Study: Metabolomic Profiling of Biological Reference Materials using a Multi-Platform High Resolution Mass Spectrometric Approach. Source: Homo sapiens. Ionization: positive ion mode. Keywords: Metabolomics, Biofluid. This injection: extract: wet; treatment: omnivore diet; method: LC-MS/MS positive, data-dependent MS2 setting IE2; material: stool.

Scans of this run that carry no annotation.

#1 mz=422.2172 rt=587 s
over 25% | 422.2180 315.1679
5 to 25% | 316.1762
up to 5% | 266.0332 314.1610 107.0487 267.0357 248.0236 210.1348

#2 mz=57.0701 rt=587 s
over 25% | 53.0024

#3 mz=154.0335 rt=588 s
over 25% | 136.0756 113.0340 112.9664 126.0911 131.0302 71.9401 108.0804 140.0358 130.9668 126.0993 126.0549 93.0867 82.9887 71.9512

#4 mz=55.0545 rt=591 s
over 25% | 55.0545 53.0389
5 to 25% | 53.0026
up to 5% | 51.0233

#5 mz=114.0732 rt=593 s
over 25% | 91.0572 72.9370 90.9475 73.0467
5 to 25% | 108.9581 72.0806
up to 5% | 71.0290

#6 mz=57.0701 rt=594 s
over 25% | 53.0025

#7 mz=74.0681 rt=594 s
over 25% | 56.0578 74.0681 56.0497 59.5214 71.0292
5 to 25% | 68.5264 57.0338 71.5294 60.5200 69.0269 68.9102 65.9589 53.9320

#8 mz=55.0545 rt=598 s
over 25% | 55.0545 53.0389
5 to 25% | 53.0025
up to 5% | 51.0233

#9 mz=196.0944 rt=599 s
over 25% | 196.0954
5 to 25% | 113.9634 108.0807 131.9737 178.0855

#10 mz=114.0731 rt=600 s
over 25% | 91.0572 72.9370 90.9475
5 to 25% | 73.0467 108.9582 72.0807

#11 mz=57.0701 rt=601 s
over 25% | 53.0025

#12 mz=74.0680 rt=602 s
over 25% | 56.0578 74.0679
5 to 25% | 56.0497 59.5213 68.5263 57.0336 71.0290 60.0220 60.5197
up to 5% | 54.0421

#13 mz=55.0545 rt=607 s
over 25% | 55.0545 53.0389
5 to 25% | 53.0025
up to 5% | 51.0233

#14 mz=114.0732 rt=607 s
over 25% | 91.0572 72.9370 90.9475
5 to 25% | 73.0467 108.9581
up to 5% | 72.0807

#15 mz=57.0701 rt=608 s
over 25% | 53.0024

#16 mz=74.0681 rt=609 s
over 25% | 56.0578 56.0497 71.0291
5 to 25% | 74.0679 59.5213 57.0337 68.5265 60.5200 62.0101
up to 5% | 52.8702

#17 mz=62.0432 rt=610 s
over 25% | 62.0432
5 to 25% | 59.5213
up to 5% | 53.2532

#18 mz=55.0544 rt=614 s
over 25% | 55.0545 53.0389
5 to 25% | 53.0025
up to 5% | 51.0233

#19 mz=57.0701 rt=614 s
over 25% | 53.0025

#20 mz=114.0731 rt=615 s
over 25% | 91.0572 72.9370
5 to 25% | 90.9475 73.0467 108.9580

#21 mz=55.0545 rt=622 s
over 25% | 55.0545 53.0389
5 to 25% | 53.0025
up to 5% | 51.0233

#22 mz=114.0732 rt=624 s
over 25% | 91.0572 72.9371
5 to 25% | 90.9476 73.0467 108.9581

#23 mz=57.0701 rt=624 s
over 25% | 53.0024

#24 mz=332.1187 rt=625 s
over 25% | 314.1035 149.0596 150.0630
5 to 25% | 296.0992 165.0546 123.0438 272.0911 124.0475 166.0582
up to 5% | 296.2087 286.0732

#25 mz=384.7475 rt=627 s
over 25% | 89.0596 133.0859 82.9356 260.1261

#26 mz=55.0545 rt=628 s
over 25% | 55.0545 53.0388
5 to 25% | 53.0025

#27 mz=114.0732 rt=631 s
over 25% | 91.0572 72.9370
5 to 25% | 73.0467 90.9476 108.9581

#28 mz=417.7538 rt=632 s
over 25% | 358.1357 165.0544 252.0942
5 to 25% | 251.0908 166.0577 359.1381 357.1325 208.0680 207.0648 73.0284
up to 5% | 272.0991

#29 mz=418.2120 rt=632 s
over 25% | 359.1382 418.2112
5 to 25% | 358.1360 165.0544 253.0961 166.0576 252.0946 251.0905 167.0597
up to 5% | 209.0704 73.0283 208.0679 294.1565

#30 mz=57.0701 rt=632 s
over 25% | 53.0025
